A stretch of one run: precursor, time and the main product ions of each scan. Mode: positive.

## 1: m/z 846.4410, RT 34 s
119.0856 = 124 | 135.0803 = 45 | 281.1382 = 92 | 295.1173 = 29 | 397.1994 = 28 | 415.2099 = 999 | 432.2365 = 455 | 846.4380 = 181

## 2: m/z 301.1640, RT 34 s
55.0209 = 164 | 113.0599 = 439 | 132.9407 = 78 | 157.1002 = 114 | 180.9770 = 999 | 199.0925 = 128 | 240.9958 = 70 | 241.0405 = 246 | 244.9885 = 160 | 255.1032 = 72 | 255.1145 = 54 | 266.1502 = 111 | 301.1647 = 654

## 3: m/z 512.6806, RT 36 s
81.0702 = 220 | 89.0628 = 89 | 98.0976 = 379 | 100.1101 = 75 | 100.1217 = 56 | 119.0875 = 113 | 124.9939 = 105 | 133.0844 = 65 | 215.0358 = 28 | 233.0560 = 57 | 279.2339 = 94 | 281.1322 = 126 | 327.2003 = 999 | 415.2112 = 364 | 453.1428 = 120 | 453.1608 = 295 | 454.1754 = 80 | 459.3342 = 121 | 495.3946 = 419

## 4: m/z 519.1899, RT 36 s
437.1940 = 999 | 459.1709 = 90 | 478.1316 = 69 | 519.1966 = 165

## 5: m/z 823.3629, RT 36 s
409.1637 = 271 | 437.1947 = 999 | 453.1725 = 28 | 823.3668 = 333

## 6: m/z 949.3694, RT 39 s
437.1916 = 35 | 453.1670 = 999 | 475.1503 = 69 | 535.1656 = 529 | 867.3733 = 37 | 889.3445 = 240 | 949.3703 = 382

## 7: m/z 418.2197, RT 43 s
91.0541 = 12 | 92.0587 = 10 | 108.0890 = 11 | 117.0702 = 11 | 119.0862 = 449 | 120.0892 = 391 | 121.0920 = 112 | 122.0962 = 32 | 129.0544 = 10 | 133.0668 = 20 | 134.0657 = 10 | 135.0796 = 51 | 136.0836 = 43 | 137.0865 = 37 | 138.0873 = 13 | 236.1525 = 9 | 282.1380 = 10 | 283.1490 = 18 | 284.1478 = 24 | 298.1206 = 12 | 400.2095 = 13 | 418.2192 = 999

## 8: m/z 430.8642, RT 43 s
74.9996 = 69 | 98.9849 = 609 | 107.0876 = 91 | 119.0869 = 228 | 133.0628 = 231 | 134.0672 = 84 | 208.9525 = 679 | 210.9497 = 402 | 263.1301 = 202 | 279.1237 = 251 | 281.1473 = 81 | 297.1346 = 370 | 318.9230 = 355 | 320.9202 = 999 | 367.2959 = 115 | 395.2817 = 152 | 395.2991 = 179 | 413.1998 = 318 | 413.2962 = 171 | 413.3195 = 73 | 414.1938 = 245 | 415.2152 = 589

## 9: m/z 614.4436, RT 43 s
99.1151 = 29 | 119.0873 = 65 | 199.1469 = 15 | 200.1440 = 47 | 200.1660 = 15 | 200.2348 = 241 | 415.2040 = 22 | 415.2375 = 36 | 437.2059 = 30 | 453.1553 = 38 | 513.1841 = 13 | 541.1111 = 16 | 552.1342 = 25 | 554.1392 = 8 | 554.1656 = 97 | 555.1613 = 33 | 579.2666 = 8 | 579.3464 = 17 | 597.1523 = 66 | 597.1821 = 40 | 597.2776 = 35 | 614.4449 = 999

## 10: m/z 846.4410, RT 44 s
119.0859 = 110 | 135.0808 = 42 | 281.1388 = 95 | 295.1178 = 27 | 397.2011 = 30 | 415.2105 = 999 | 432.2375 = 260 | 846.4403 = 110

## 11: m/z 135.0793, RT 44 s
65.0426 = 311 | 77.0405 = 79 | 79.0593 = 81 | 91.0560 = 910 | 103.0574 = 29 | 105.0719 = 306 | 107.0878 = 999 | 119.0905 = 21 | 135.0829 = 803

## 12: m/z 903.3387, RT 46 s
319.0793 = 13 | 355.0650 = 12 | 437.1886 = 11 | 453.1582 = 204 | 489.1344 = 539 | 867.3578 = 482 | 900.4269 = 15 | 903.3322 = 999

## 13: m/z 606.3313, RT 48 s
100.1129 = 55 | 192.1356 = 18 | 331.1177 = 11 | 331.1316 = 23 | 339.0572 = 11 | 387.1909 = 38 | 395.1053 = 54 | 433.1582 = 27 | 437.1942 = 15 | 451.1639 = 446 | 550.2668 = 183 | 606.3303 = 999

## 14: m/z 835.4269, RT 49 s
287.1469 = 31 | 420.2114 = 28 | 421.2195 = 999 | 437.1931 = 142 | 835.4201 = 525

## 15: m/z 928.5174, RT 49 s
100.1138 = 24 | 415.2130 = 90 | 453.1586 = 39 | 454.1628 = 38 | 513.1786 = 147 | 514.1809 = 167 | 514.3163 = 999 | 868.3585 = 192 | 928.5189 = 36

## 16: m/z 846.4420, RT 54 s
119.0861 = 86 | 135.0807 = 24 | 281.1378 = 83 | 397.1999 = 20 | 415.2118 = 999 | 432.2369 = 228 | 846.4467 = 142

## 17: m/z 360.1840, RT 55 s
105.0348 = 227 | 163.0754 = 999 | 343.1550 = 213 | 360.1803 = 48

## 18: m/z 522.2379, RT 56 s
260.9925 = 51 | 337.0250 = 113 | 393.0872 = 390 | 437.1946 = 23 | 449.1493 = 999 | 505.2170 = 111 | 522.2404 = 179

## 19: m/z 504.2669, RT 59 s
83.0878 = 25 | 88.0779 = 18 | 88.1161 = 18 | 89.0794 = 17 | 100.1133 = 139 | 119.0875 = 49 | 120.0906 = 19 | 133.0684 = 19 | 281.2462 = 24 | 383.9658 = 16 | 407.3473 = 15 | 415.2156 = 41 | 416.2112 = 18 | 417.2123 = 18 | 417.2227 = 33 | 424.3675 = 52 | 443.9933 = 26 | 486.3845 = 20 | 487.2581 = 25 | 487.2772 = 58 | 487.3552 = 18 | 504.2675 = 999

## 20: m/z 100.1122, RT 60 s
53.0435 = 38 | 55.0580 = 999 | 83.0879 = 696 | 100.1145 = 590

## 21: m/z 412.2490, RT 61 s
55.0585 = 30 | 83.0869 = 101 | 100.1131 = 999 | 133.0628 = 24 | 245.1156 = 43 | 377.3038 = 20 | 395.1815 = 39 | 395.1997 = 41 | 412.2491 = 945

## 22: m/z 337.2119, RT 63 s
59.0630 = 316 | 84.0832 = 69 | 119.0844 = 45 | 133.0647 = 222 | 133.0842 = 38 | 144.0910 = 45 | 157.1085 = 52 | 159.1175 = 152 | 187.1000 = 23 | 187.1156 = 95 | 216.9486 = 49 | 238.1512 = 135 | 254.1499 = 73 | 279.0919 = 63 | 295.2251 = 57 | 337.2119 = 999

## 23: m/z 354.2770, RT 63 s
88.0765 = 85 | 88.1134 = 999 | 98.9848 = 97 | 155.0475 = 36 | 211.1099 = 62 | 267.1719 = 156 | 354.2751 = 398

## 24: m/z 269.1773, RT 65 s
57.0725 = 41 | 80.9749 = 91 | 82.9794 = 40 | 98.9853 = 990 | 99.9901 = 36 | 100.9899 = 999 | 155.0433 = 67 | 156.0490 = 73 | 157.0522 = 188 | 212.1155 = 102 | 213.1172 = 300 | 241.1770 = 21 | 269.1775 = 397

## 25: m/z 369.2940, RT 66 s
60.0875 = 46 | 88.1124 = 25 | 98.9857 = 114 | 100.1134 = 123 | 101.1170 = 83 | 102.1286 = 999 | 103.1327 = 365 | 119.0874 = 71 | 133.0665 = 77 | 155.0470 = 25 | 173.1349 = 44 | 211.1075 = 37 | 211.1208 = 29 | 212.1187 = 77 | 214.1210 = 39 | 249.1725 = 42 | 267.1689 = 70 | 268.1690 = 119 | 268.1785 = 22 | 309.0533 = 35 | 369.2936 = 702

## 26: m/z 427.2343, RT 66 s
59.0625 = 266 | 83.0932 = 11 | 100.1127 = 129 | 119.0879 = 139 | 138.9315 = 14 | 161.1161 = 31 | 344.9740 = 68 | 367.1423 = 58 | 395.1982 = 73 | 427.2350 = 999

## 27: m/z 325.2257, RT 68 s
59.0636 = 979 | 98.9844 = 28 | 149.0224 = 37 | 150.0301 = 26 | 204.9343 = 30 | 206.0866 = 25 | 208.1748 = 70 | 211.1105 = 30 | 266.1470 = 46 | 267.1774 = 48 | 280.1606 = 103 | 325.2253 = 999

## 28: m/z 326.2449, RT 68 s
59.0637 = 347 | 60.0693 = 100 | 60.0845 = 107 | 88.0753 = 25 | 98.9852 = 992 | 100.1152 = 35 | 113.0747 = 28 | 133.0599 = 71 | 155.0430 = 38 | 155.0490 = 168 | 179.1106 = 35 | 183.1104 = 48 | 207.0949 = 114 | 211.1082 = 452 | 225.1405 = 53 | 227.1888 = 66 | 235.1702 = 74 | 239.1395 = 115 | 265.9467 = 43 | 267.1700 = 999 | 309.2185 = 170 | 309.2478 = 31

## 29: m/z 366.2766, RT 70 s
55.0576 = 40 | 83.0872 = 119 | 88.0770 = 99 | 88.1138 = 149 | 98.9856 = 268 | 100.1135 = 999 | 155.0470 = 111 | 211.1091 = 129 | 267.1708 = 367 | 279.0927 = 23 | 366.2757 = 893

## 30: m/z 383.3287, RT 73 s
59.0614 = 14 | 59.0659 = 11 | 100.1105 = 29 | 116.1459 = 16 | 119.0831 = 13 | 130.9315 = 11 | 133.0650 = 128 | 151.0771 = 12 | 159.1207 = 19 | 201.0981 = 27 | 208.1629 = 21 | 231.1004 = 78 | 233.1108 = 20 | 249.1080 = 61 | 249.1275 = 12 | 300.1375 = 18 | 301.1280 = 18 | 301.1462 = 27 | 322.9883 = 21 | 325.2834 = 19 | 365.3235 = 17 | 383.3299 = 999

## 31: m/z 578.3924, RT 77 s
184.0739 = 125 | 502.3298 = 67 | 520.3392 = 999 | 578.3916 = 138

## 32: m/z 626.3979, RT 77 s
104.1095 = 35 | 113.0969 = 191 | 184.0735 = 119 | 461.2007 = 62 | 505.1894 = 30 | 514.3264 = 43 | 527.2971 = 44 | 543.3379 = 21 | 544.3253 = 28 | 550.3340 = 42 | 564.2990 = 41 | 566.3033 = 29 | 566.3306 = 27 | 568.3424 = 999 | 573.4639 = 22 | 626.4035 = 980

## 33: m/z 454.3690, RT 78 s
57.0704 = 20 | 83.0848 = 25 | 89.0614 = 162 | 100.1123 = 533 | 101.1162 = 27 | 133.0855 = 363 | 145.1016 = 33 | 149.0230 = 178 | 177.1189 = 252 | 221.1111 = 171 | 221.1225 = 91 | 239.1480 = 31 | 283.1718 = 999 | 355.2006 = 102 | 419.3038 = 250 | 437.3241 = 71 | 437.3471 = 675 | 437.4362 = 113 | 454.3705 = 890

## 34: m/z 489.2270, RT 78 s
59.0629 = 162 | 136.0890 = 22 | 250.1115 = 38 | 292.1592 = 33 | 472.2829 = 104 | 489.2287 = 999

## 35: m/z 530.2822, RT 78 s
83.0884 = 24 | 88.0785 = 16 | 88.1131 = 12 | 100.1128 = 299 | 119.0868 = 6 | 157.0456 = 10 | 189.1640 = 8 | 203.1849 = 7 | 249.1103 = 6 | 269.2277 = 7 | 281.2454 = 34 | 317.2755 = 13 | 389.2668 = 171 | 431.1732 = 87 | 470.1737 = 6 | 471.2493 = 15 | 479.1838 = 14 | 530.2794 = 999

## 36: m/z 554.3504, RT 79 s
83.0887 = 16 | 100.1140 = 119 | 119.0873 = 42 | 161.1288 = 9 | 184.0704 = 46 | 354.2715 = 8 | 365.2348 = 30 | 371.2347 = 9 | 413.2678 = 293 | 455.2426 = 156 | 483.2405 = 34 | 483.2564 = 10 | 496.3445 = 101 | 501.3911 = 20 | 507.2418 = 24 | 519.4082 = 20 | 537.3569 = 10 | 537.3955 = 14 | 537.4315 = 40 | 542.3183 = 30 | 552.6021 = 11 | 554.3502 = 999

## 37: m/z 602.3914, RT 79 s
104.1081 = 28 | 184.0737 = 92 | 486.2858 = 27 | 526.3329 = 74 | 542.3153 = 26 | 542.6100 = 27 | 544.3391 = 999 | 602.3898 = 131

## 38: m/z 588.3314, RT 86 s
83.0902 = 12 | 100.1134 = 114 | 105.0702 = 17 | 119.0487 = 8 | 119.0825 = 8 | 249.1100 = 17 | 293.1020 = 6 | 369.1744 = 28 | 383.1495 = 6 | 399.2474 = 5 | 453.1564 = 8 | 489.2259 = 106 | 530.3179 = 19 | 543.2039 = 25 | 543.2200 = 13 | 571.2662 = 15 | 588.3300 = 999

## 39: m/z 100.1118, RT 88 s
53.0420 = 45 | 55.0582 = 999 | 83.0882 = 703 | 100.1148 = 543

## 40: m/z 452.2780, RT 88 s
55.0630 = 109 | 83.0865 = 106 | 100.1135 = 999 | 157.1006 = 34 | 239.1520 = 52 | 332.1933 = 25 | 353.1752 = 38 | 435.1113 = 85 | 435.1567 = 85 | 452.2806 = 964

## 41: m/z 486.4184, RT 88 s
100.1147 = 69 | 119.0871 = 23 | 227.2011 = 27 | 245.2264 = 23 | 291.2338 = 119 | 309.2448 = 40 | 327.2582 = 35 | 349.3446 = 42 | 367.3577 = 77 | 369.3479 = 61 | 387.3669 = 27 | 389.3513 = 28 | 391.3599 = 70 | 397.3439 = 56 | 405.3711 = 79 | 415.3559 = 463 | 426.1565 = 64 | 433.3662 = 594 | 441.2324 = 34 | 451.3780 = 153 | 469.3889 = 999 | 486.4137 = 48

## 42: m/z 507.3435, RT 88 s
105.0675 = 91 | 106.0755 = 74 | 146.9816 = 67 | 184.0732 = 207 | 267.1591 = 136 | 327.1928 = 251 | 365.2054 = 85 | 365.2526 = 64 | 365.2876 = 64 | 366.2705 = 385 | 369.1662 = 64 | 370.1637 = 230 | 371.1933 = 86 | 387.2059 = 262 | 425.1419 = 137 | 447.1482 = 117 | 447.1725 = 188 | 447.1974 = 70 | 459.2538 = 226 | 462.2758 = 72 | 490.2291 = 999 | 496.3366 = 938

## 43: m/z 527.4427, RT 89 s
59.0632 = 224 | 59.0788 = 28 | 100.1111 = 24 | 100.1192 = 16 | 104.1165 = 21 | 113.0992 = 34 | 184.0779 = 61 | 219.1784 = 23 | 240.0991 = 24 | 313.2699 = 19 | 428.3227 = 11 | 468.2770 = 102 | 482.2809 = 46 | 508.3394 = 36 | 510.3191 = 24 | 510.3940 = 12 | 510.4137 = 18 | 527.4375 = 999

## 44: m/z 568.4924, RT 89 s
100.1132 = 276 | 104.1073 = 95 | 146.9814 = 52 | 184.0726 = 41 | 363.2919 = 37 | 385.2748 = 37 | 433.3734 = 27 | 465.2332 = 25 | 469.3909 = 76 | 508.3239 = 21 | 509.2618 = 999 | 568.4930 = 643

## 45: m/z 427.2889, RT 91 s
85.0303 = 42 | 88.0803 = 33 | 88.1090 = 36 | 100.1124 = 193 | 101.1136 = 170 | 101.1198 = 69 | 119.0882 = 51 | 120.0970 = 17 | 128.0598 = 9 | 133.1049 = 79 | 142.0774 = 18 | 147.1136 = 55 | 157.1031 = 80 | 161.1311 = 10 | 197.1270 = 43 | 253.1933 = 391 | 253.2154 = 36 | 367.1930 = 272 | 367.2275 = 58 | 386.2352 = 30 | 410.1943 = 123 | 427.2827 = 999

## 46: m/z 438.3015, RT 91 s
83.0868 = 44 | 100.1130 = 510 | 133.0846 = 13 | 189.1295 = 31 | 239.1494 = 74 | 317.1792 = 22 | 318.1895 = 17 | 385.3099 = 47 | 403.3150 = 70 | 403.3313 = 22 | 421.3337 = 51 | 438.2983 = 999

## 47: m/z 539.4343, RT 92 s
223.1691 = 58 | 245.2244 = 52 | 263.2335 = 42 | 265.2173 = 29 | 343.2592 = 67 | 349.3076 = 36 | 379.2764 = 107 | 391.3605 = 217 | 405.3673 = 60 | 457.3943 = 52 | 467.3723 = 31 | 467.3930 = 53 | 468.3870 = 50 | 479.2842 = 33 | 485.4012 = 103 | 486.4133 = 38 | 503.4083 = 408 | 504.4122 = 217 | 518.3245 = 62 | 521.4188 = 999 | 522.4177 = 121 | 539.4285 = 477

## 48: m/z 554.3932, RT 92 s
104.1076 = 25 | 184.0729 = 146 | 478.3286 = 73 | 496.3392 = 999 | 554.3917 = 120

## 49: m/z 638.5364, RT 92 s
83.0860 = 7 | 100.1126 = 151 | 184.0723 = 239 | 300.2879 = 24 | 371.2289 = 14 | 415.3142 = 6 | 419.1854 = 17 | 475.2085 = 8 | 478.2596 = 58 | 496.3397 = 74 | 518.3326 = 17 | 521.4165 = 14 | 534.2867 = 208 | 539.4187 = 13 | 560.3707 = 8 | 576.2747 = 10 | 578.3170 = 8 | 578.3721 = 41 | 580.3713 = 6 | 621.4467 = 10 | 638.5279 = 999

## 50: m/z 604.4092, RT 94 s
104.1073 = 22 | 184.0737 = 103 | 460.2477 = 29 | 528.3418 = 38 | 546.3532 = 999 | 587.4197 = 23 | 604.4114 = 154

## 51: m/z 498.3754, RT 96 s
86.0976 = 49 | 104.1079 = 271 | 105.1108 = 105 | 124.9996 = 64 | 184.0733 = 999 | 185.0763 = 480 | 186.0780 = 355 | 315.2787 = 58 | 421.2626 = 35 | 478.3319 = 30 | 480.3341 = 700 | 496.7615 = 31

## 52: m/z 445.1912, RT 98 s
83.0472 = 7 | 143.0884 = 9 | 147.1137 = 22 | 159.0786 = 40 | 205.0445 = 23 | 205.0502 = 14 | 215.1321 = 8 | 215.1433 = 25 | 223.0513 = 114 | 241.0613 = 18 | 257.0331 = 31 | 271.2034 = 45 | 279.1163 = 63 | 297.1251 = 28 | 333.0702 = 44 | 335.1656 = 8 | 335.1824 = 27 | 341.0172 = 31 | 346.0213 = 29 | 389.1267 = 259 | 428.1335 = 16 | 445.1876 = 999

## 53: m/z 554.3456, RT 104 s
100.1129 = 42 | 104.1087 = 24 | 119.0861 = 21 | 184.0733 = 132 | 455.2448 = 76 | 478.3265 = 58 | 496.3376 = 999 | 554.3490 = 214

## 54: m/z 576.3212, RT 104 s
100.1136 = 111 | 165.0327 = 32 | 183.0411 = 113 | 229.0023 = 309 | 379.1075 = 121 | 435.1670 = 999 | 477.2152 = 869 | 520.3409 = 40 | 559.2952 = 33 | 576.3206 = 819

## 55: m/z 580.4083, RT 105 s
104.1073 = 25 | 184.0732 = 115 | 504.3430 = 70 | 522.3550 = 999 | 580.4058 = 143

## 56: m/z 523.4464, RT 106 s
86.0980 = 40 | 104.1083 = 250 | 105.1110 = 68 | 125.0004 = 67 | 166.0629 = 21 | 184.0737 = 999 | 185.0768 = 325 | 258.1102 = 28 | 340.2930 = 73 | 446.2749 = 33 | 505.3484 = 644 | 521.6934 = 40

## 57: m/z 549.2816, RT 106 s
59.0637 = 100 | 119.0900 = 8 | 133.0692 = 6 | 183.0447 = 9 | 184.0718 = 37 | 185.0735 = 14 | 397.2013 = 10 | 435.1736 = 34 | 435.8181 = 11 | 437.1911 = 118 | 490.2318 = 26 | 491.2143 = 15 | 493.2315 = 23 | 531.3839 = 8 | 532.2595 = 8 | 547.5400 = 12 | 549.2871 = 999

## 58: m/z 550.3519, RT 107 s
59.0648 = 32 | 100.1173 = 25 | 104.1131 = 18 | 119.0873 = 71 | 124.9996 = 30 | 184.0723 = 405 | 221.0835 = 24 | 237.1680 = 45 | 297.1305 = 17 | 309.1365 = 17 | 399.2108 = 30 | 413.2052 = 20 | 435.1593 = 16 | 435.1866 = 41 | 437.1790 = 17 | 438.1942 = 25 | 447.2527 = 36 | 477.2021 = 30 | 491.2418 = 31 | 533.2800 = 75 | 533.2980 = 94 | 550.3467 = 999

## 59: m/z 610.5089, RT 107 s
184.0737 = 124 | 277.2172 = 43 | 279.2299 = 96 | 389.3412 = 98 | 401.3405 = 39 | 403.3605 = 48 | 417.3356 = 32 | 435.3461 = 95 | 445.3262 = 35 | 447.2453 = 59 | 505.3557 = 39 | 510.3546 = 49 | 511.3588 = 123 | 521.4349 = 59 | 522.3572 = 107 | 523.3569 = 509 | 539.4373 = 69 | 550.3453 = 42 | 557.4550 = 444 | 575.4644 = 999 | 593.4761 = 613 | 610.5017 = 393

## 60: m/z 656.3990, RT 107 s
100.1156 = 24 | 119.0836 = 29 | 271.1365 = 20 | 403.1955 = 11 | 421.2081 = 30 | 423.2083 = 23 | 485.2624 = 12 | 544.3292 = 28 | 557.2988 = 225 | 596.2767 = 120 | 639.2704 = 14 | 639.3295 = 33 | 656.3936 = 999

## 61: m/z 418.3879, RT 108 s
55.0552 = 28 | 83.0878 = 57 | 100.1132 = 534 | 147.0809 = 28 | 151.0957 = 19 | 159.0847 = 14 | 319.1790 = 82 | 319.2009 = 34 | 335.1371 = 14 | 345.2059 = 14 | 358.1750 = 50 | 377.1584 = 15 | 383.2887 = 22 | 383.3371 = 56 | 401.2240 = 30 | 418.3882 = 999

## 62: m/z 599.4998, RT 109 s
59.0636 = 35 | 319.1944 = 999 | 599.5002 = 163

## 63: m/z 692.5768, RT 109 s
83.0896 = 8 | 100.1129 = 111 | 184.0732 = 16 | 461.3641 = 6 | 552.3186 = 59 | 557.4464 = 13 | 557.4725 = 7 | 575.4661 = 14 | 593.4745 = 17 | 603.1654 = 7 | 632.4258 = 22 | 634.3902 = 6 | 692.5789 = 999

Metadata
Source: Homo sapiens
Sample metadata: material: plasma; clinical group: healthy control; method: reversed-phase LC-MS, positive mode, QTOF; treatment: rest
Dataset: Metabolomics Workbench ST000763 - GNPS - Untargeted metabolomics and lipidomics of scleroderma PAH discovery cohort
